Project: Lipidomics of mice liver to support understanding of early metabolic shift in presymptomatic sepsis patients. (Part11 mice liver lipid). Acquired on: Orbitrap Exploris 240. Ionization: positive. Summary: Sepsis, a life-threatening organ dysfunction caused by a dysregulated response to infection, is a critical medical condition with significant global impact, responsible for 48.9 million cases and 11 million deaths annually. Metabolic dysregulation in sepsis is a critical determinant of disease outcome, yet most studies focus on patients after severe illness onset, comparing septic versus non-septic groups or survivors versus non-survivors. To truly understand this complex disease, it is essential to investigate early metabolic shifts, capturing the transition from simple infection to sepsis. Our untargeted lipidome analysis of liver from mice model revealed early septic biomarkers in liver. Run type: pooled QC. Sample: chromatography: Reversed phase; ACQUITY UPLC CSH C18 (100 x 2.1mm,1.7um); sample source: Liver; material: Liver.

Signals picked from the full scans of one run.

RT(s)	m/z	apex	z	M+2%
799	777.461	8.0e5	-	-
799	788.914	7.0e5	-	-
799	754.780	6.8e5	-	-
799	771.014	6.6e5	-	-
799	808.477	5.6e5	-	-
799	832.486	5.4e5	-	-
799	782.245	5.4e5	3	-
799	766.120	5.4e5	-	-
799	764.675	5.0e5	-	-
799	753.000	4.9e5	-	-
799	779.130	8.6e5	-	-
799	819.604	7.9e5	-	-
799	772.458	7.7e5	-	-
799	879.648	5.2e5	-	-
799	813.976	5.1e5	-	-
800	982.257	1.2e6	1	-
800	610.540	9.2e5	-	-
800	775.572	7.7e5	-	-
800	785.462	7.5e5	-	-
800	848.656	7.3e5	-	-
800	774.126	7.3e5	-	-
800	746.555	7.3e5	-	-
800	962.316	7.1e5	-	-
800	780.685	6.2e5	-	-
800	683.501	5.8e5	-	-
800	792.027	5.7e5	-	-
800	819.489	5.7e5	-	-
800	1179.195	5.0e5	1	-
800	1310.252	4.8e5	1	-
801	767.567	9.8e5	-	-
801	814.598	7.8e5	-	-
801	809.706	7.3e5	-	-
801	686.573	7.2e5	-	-
801	863.634	6.5e5	-	-
801	795.364	6.3e5	-	-
801	788.691	6.2e5	-	-
801	811.487	5.3e5	-	-
801	762.563	4.4e5	-	-
801	962.517	3.9e5	-	-
801	964.301	8.4e5	-	-
801	638.656	8.2e5	1	-
801	1254.190	6.6e5	1	-
801	857.634	6.2e5	-	-
801	1227.656	5.3e5	-	-
801	895.297	4.1e5	-	-
801	812.932	4.0e5	-	-
802	936.268	1.2e6	1	64
802	565.567	1.2e6	-	-
802	1222.250	1.1e6	1	105
802	806.478	1.1e6	-	-
802	1077.232	1.1e6	1	-
802	965.303	8.7e5	-	-
802	824.278	6.4e5	-	-
802	881.649	6.1e5	-	-
802	804.931	6.1e5	-	-
802	1312.252	5.7e5	1	-
802	793.363	4.0e5	-	-
802	1221.234	3.2e5	-	-
803	802.632	1.5e6	1	-
803	1027.180	1.3e6	1	83
803	1256.187	1.1e6	1	-
803	1008.749	8.9e5	1	-
803	985.731	6.8e5	-	-
803	783.577	6.5e5	-	-
803	765.572	6.2e5	-	-
803	773.586	5.7e5	-	-
803	843.964	5.0e5	-	-
803	752.891	4.7e5	-	-
803	985.936	4.5e5	-	-
803	1330.206	3.5e5	-	-
803	1086.250	4.1e6	1	96
803	758.222	3.9e6	1	61
803	1050.150	3.8e6	1	73
803	1049.156	3.4e6	-	-
803	1163.284	3.2e6	-	-
803	1165.283	2.1e6	1	30
803	1132.275	1.4e6	1	-
803	1255.281	1.0e6	-	-
803	1070.217	8.7e5	1	-
803	748.621	7.6e5	-	-
803	793.585	7.2e5	-	-
803	786.599	6.4e5	-	-
803	1161.266	5.9e5	-	-
803	853.634	5.6e5	-	-
803	892.662	4.4e5	-	-
803	875.645	4.3e5	-	-
804	1065.133	2.2e6	1	-
804	1195.313	1.7e6	-	-
804	780.590	9.5e5	-	-
804	840.651	8.8e5	1	-
804	1020.758	5.7e5	-	-
804	997.141	4.9e5	-	-
804	224.128	4.9e5	-	-
804	822.639	4.5e5	-	-
805	1067.133	2.6e6	1	37
805	662.572	1.9e6	1	-
805	804.592	1.7e6	1	-
805	667.528	1.4e6	1	-
805	800.268	1.2e6	1	56
805	937.126	1.0e6	1	102
805	1011.166	6.7e5	-	-
805	798.257	6.4e5	-	-
805	794.312	6.4e5	-	-
805	1032.168	5.5e5	-	-
805	804.489	5.0e5	-	-
805	800.671	4.5e5	-	-
805	834.120	4.2e5	-	-
805	856.630	4.2e5	-	-
805	1256.677	4.1e5	-	-
805	1285.448	3.5e5	-	-
805	750.420	3.2e5	-	-
805	371.240	3.1e5	-	-
805	670.223	8.3e5	-	-
805	1149.307	7.3e5	1	67
805	1148.314	5.6e5	-	-
805	863.141	5.2e5	-	-
805	946.200	3.2e5	-	-
805	882.158	3.2e5	3	-
806	1034.380	2.4e6	1	89
806	817.193	1.6e6	-	-
806	818.195	1.4e6	-	-
806	954.303	8.4e5	-	-
806	1043.775	5.8e5	-	-
806	758.999	5.4e5	-	-
806	820.194	5.1e5	-	-
806	1055.387	5.0e5	-	-
806	1180.193	4.4e5	-	-
806	891.212	4.3e5	-	-
806	866.663	4.2e5	-	-
806	1227.325	4.0e5	-	-
806	872.987	3.7e5	-	-
806	945.199	3.3e5	-	-
806	805.099	3.2e5	-	-
806	770.572	3.2e5	-	-
806	701.410	3.2e5	-	-
806	304.300	3.1e5	-	-
807	1269.239	5.9e5	1	-
807	1020.558	5.1e5	-	-
807	1043.575	3.9e5	-	-
807	526.432	3.7e5	-	-
807	1055.584	3.6e5	-	-
807	1178.195	3.6e5	-	-
807	1090.410	3.5e5	-	-
807	801.158	3.4e5	-	-
807	774.637	6.4e5	-	-
807	882.658	5.2e5	-	-
807	901.672	4.5e5	-	-
807	1329.215	3.7e5	-	-
807	1066.793	3.4e5	-	-
807	767.288	3.3e5	-	-
808	685.436	8.2e5	-	-
808	1066.991	5.0e5	-	-
808	728.264	4.6e5	-	-
808	783.730	3.8e5	-	-
809	288.922	7.2e5	-	-
809	742.271	4.1e5	-	-
809	282.905	3.3e5	-	-
809	978.762	3.1e5	-	-
809	1176.293	2.4e6	1	82
809	1140.208	1.9e6	1	58
809	1011.251	1.6e6	-	-
809	1157.182	1.4e6	1	-
809	878.161	1.3e6	1	47
809	1155.182	9.5e5	1	-
809	1402.296	6.0e5	-	-
809	1025.262	5.9e5	-	-
809	985.372	5.7e5	-	-
809	580.567	5.3e5	-	-
809	985.342	4.8e5	-	-
809	570.458	4.2e5	-	-
809	795.314	3.7e5	-	-
809	1101.615	3.7e5	-	-
809	1079.002	3.7e5	-	-
809	792.166	3.5e5	-	-
810	1119.223	3.0e6	1	60
810	1118.223	2.3e6	-	-
810	1085.344	2.3e6	1	58
810	1084.343	1.9e6	-	-
810	950.202	9.2e5	-	-
810	1175.283	9.2e5	-	-
810	951.199	8.9e5	-	-
810	1174.286	7.2e5	-	-
810	1148.250	6.6e5	-	-
810	800.599	6.5e5	-	-
810	921.353	6.2e5	-	-
810	368.425	5.7e5	-	-
810	1147.249	3.4e5	-	-
810	1101.818	3.3e5	-	-
810	1160.179	3.1e5	-	-
810	1299.343	7.3e5	-	-
810	802.249	7.1e5	1	59
810	1344.241	5.6e5	-	-
810	741.195	4.5e5	-	-
810	940.534	3.4e5	-	-
811	998.290	2.6e6	1	102
811	624.557	6.2e5	-	-
811	1239.263	5.3e5	1	-
811	1216.152	4.1e5	-	-
812	981.334	4.3e6	1	43
812	980.332	4.3e6	-	-
812	862.287	4.2e6	1	74
812	945.199	3.9e6	1	73
812	931.221	2.7e6	1	-
812	930.220	2.6e6	-	-
812	929.222	2.5e6	-	-
812	548.504	1.8e6	1	-
812	708.511	1.7e6	-	-
812	951.288	1.7e6	-	-
812	950.285	1.5e6	-	-
812	1447.159	1.3e6	1	89
812	1284.276	1.3e6	1	-
812	824.652	9.8e5	1	-
812	1297.345	8.4e5	-	-
812	1446.158	7.6e5	-	-
812	1341.335	7.0e5	-	-
812	1343.334	5.6e5	1	-
812	834.220	5.4e5	-	-
812	1271.241	4.4e5	-	-
812	1268.241	4.4e5	-	-
812	806.606	4.4e5	-	-
812	1193.238	4.3e5	-	-
812	686.572	4.5e6	1	-
812	691.527	3.6e6	1	-
812	707.501	1.5e6	-	-
812	1386.192	1.4e6	1	-
812	1444.254	8.1e5	1	-
813	910.280	3.1e6	1	-
813	909.282	2.8e6	-	-
813	681.484	9.9e5	-	-
813	758.223	8.9e5	-	-
814	1059.256	4.7e6	1	58
814	889.233	4.2e6	1	-
814	967.447	4.2e6	-	-
814	1058.255	4.0e6	-	-
814	968.186	2.9e6	-	-
814	908.279	2.5e6	-	-
814	990.241	2.3e6	-	-
814	892.236	2.2e6	-	-
814	1007.343	2.1e6	-	-
814	993.332	1.8e6	-	-
814	877.160	1.6e6	1	-
814	1115.314	1.5e6	-	-
814	241.583	1.0e6	-	-
814	1346.240	7.0e5	-	-
814	1140.254	1.8e6	-	-
814	709.515	1.1e6	-	-
816	429.089	3.5e6	-	-
816	356.070	2.9e6	-	-
816	287.077	1.6e6	-	-
816	903.653	1.4e6	-	-
816	1187.351	4.4e6	-	-
816	1148.541	4.1e6	-	-
816	1172.341	3.5e6	-	-
816	1371.364	3.2e6	1	-
816	1161.342	2.6e6	-	-
816	225.043	2.6e6	-	-
816	308.026	2.4e6	-	-
816	1131.303	2.2e6	-	-
816	286.587	2.2e6	-	-
816	287.086	2.2e6	-	-
816	286.837	2.1e6	-	-
816	371.101	1.9e6	-	-
816	1370.363	1.9e6	-	-
816	357.067	1.8e6	-	-
816	341.018	1.6e6	-	-
816	227.452	1.5e6	-	-
816	227.022	1.5e6	-	-
816	287.327	1.3e6	-	-
816	281.051	1.1e6	-	-
816	519.139	1.0e6	-	-
817	1173.339	4.7e6	-	-
817	1148.108	4.0e6	-	-
817	360.029	3.3e6	-	-
817	1132.300	2.9e6	1	-
817	445.120	2.2e6	-	-
817	227.449	2.0e6	-	-
817	1207.297	1.9e6	-	-
817	361.026	1.9e6	-	-
817	287.336	1.8e6	-	-
817	1160.341	1.5e6	-	-
817	415.037	1.5e6	-	-
817	223.064	1.1e6	-	-
818	1250.283	4.4e6	1	-
818	981.333	3.6e6	-	-
818	817.193	2.7e6	1	60
818	983.331	1.7e6	-	-
818	998.289	1.5e6	-	-
819	1162.280	4.3e6	1	98
819	1139.257	3.9e6	-	-
819	952.301	3.6e6	-	-
819	954.300	3.0e6	1	-
819	586.541	2.8e6	1	-
819	1119.225	2.1e6	-	-
819	1296.343	1.7e6	1	-
819	999.290	1.5e6	1	-
819	1140.209	1.5e6	1	71
819	1121.222	1.5e6	1	-
819	1155.187	1.1e6	1	103
819	1342.336	1.0e6	-	-
819	1223.251	8.9e5	-	-
819	931.222	8.7e5	-	-
820	816.648	3.5e6	1	-
820	607.470	3.0e6	1	-
820	551.503	2.1e6	1	-
820	1177.291	2.1e6	1	65
820	1161.005	1.7e6	-	-
820	1102.199	6.8e5	-	-
820	1025.365	5.3e5	-	-
820	723.532	1.0e6	-	-
820	1084.343	8.9e5	1	76
820	1238.269	5.9e5	-	-
820	843.667	4.3e5	-	-
821	1132.273	4.6e6	-	-
821	1186.017	1.0e6	1	-
821	1225.248	6.5e5	-	-
821	1236.267	5.3e5	-	-
821	371.241	4.1e5	-	-
821	1201.176	3.9e5	-	-
822	1442.256	4.2e6	1	-
822	1326.230	8.9e5	-	-
822	1345.240	7.8e5	-	-
822	300.145	6.1e5	-	-
822	1200.212	4.2e5	-	-
822	1212.034	3.3e6	1	34
822	654.603	1.6e6	1	-
822	1414.220	1.3e6	1	-
822	1268.255	9.8e5	1	-
822	1430.239	9.6e5	1	55
822	595.530	9.2e5	1	-
822	313.274	8.5e5	-	-
822	641.588	8.0e5	-	-
822	1206.296	8.0e5	-	-
822	1266.262	5.7e5	1	-
822	679.481	4.7e5	-	-
822	1344.333	4.0e5	-	-
822	1324.314	3.8e5	-	-
822	1326.314	3.7e5	1	-
823	680.480	2.1e6	-	-
823	577.519	1.6e6	1	-
823	1262.048	1.0e6	1	-
823	1116.354	7.7e5	1	-
823	1114.359	7.4e5	-	-
823	750.558	5.4e5	-	-
823	668.617	4.2e5	-	-
823	638.656	3.4e5	-	-
823	1045.221	3.3e5	-	-
824	683.501	4.4e6	1	24
824	663.454	3.0e6	-	-
824	690.603	2.5e6	1	-
824	704.619	1.5e6	1	-
824	979.354	1.1e6	-	-
824	565.567	4.4e5	-	-
824	892.679	3.8e5	-	-
824	950.325	3.9e6	1	-
824	1324.173	3.4e6	1	104
824	722.527	1.7e6	-	-
824	1338.189	1.5e6	1	-
824	709.514	1.2e6	1	-
824	964.338	1.0e6	1	-
824	688.584	9.4e5	-	-
824	1319.071	8.9e5	1	-
824	1318.072	5.4e5	-	-
824	624.236	5.1e5	-	-
824	706.498	4.1e5	-	-
824	1313.300	3.6e5	-	-
824	610.625	3.2e5	-	-
825	1209.282	1.4e6	1	72
825	693.568	9.9e5	-	-
825	978.354	6.9e5	-	-
825	866.662	6.2e5	-	-
825	1118.349	5.2e5	-	-
825	1305.102	4.1e5	-	-
825	834.221	3.2e5	-	-
825	929.223	3.4e6	-	-
825	930.219	3.3e6	1	58
825	1446.160	2.2e6	1	-
825	908.278	1.9e6	1	72
825	666.604	1.5e6	1	-
825	339.289	1.1e6	1	-
825	681.484	1.1e6	-	-
825	819.192	9.1e5	1	-
825	688.609	7.5e5	-	-
825	1001.289	6.1e5	-	-
825	1402.301	5.2e5	-	-
825	1264.343	5.2e5	-	-
825	938.287	5.0e5	-	-
825	705.498	3.7e5	-	-
825	1213.270	3.7e5	-	-
825	849.272	3.6e5	-	-
825	940.284	3.4e5	-	-
825	1168.272	3.2e5	-	-
826	889.233	4.4e6	1	68
826	1132.273	3.2e6	1	-
826	945.199	2.7e6	-	-
826	946.200	2.7e6	1	54
826	680.619	1.3e6	1	-
826	817.193	1.2e6	-	-
826	1264.064	1.1e6	1	-
826	818.194	1.1e6	-	-
826	603.534	1.1e6	1	-
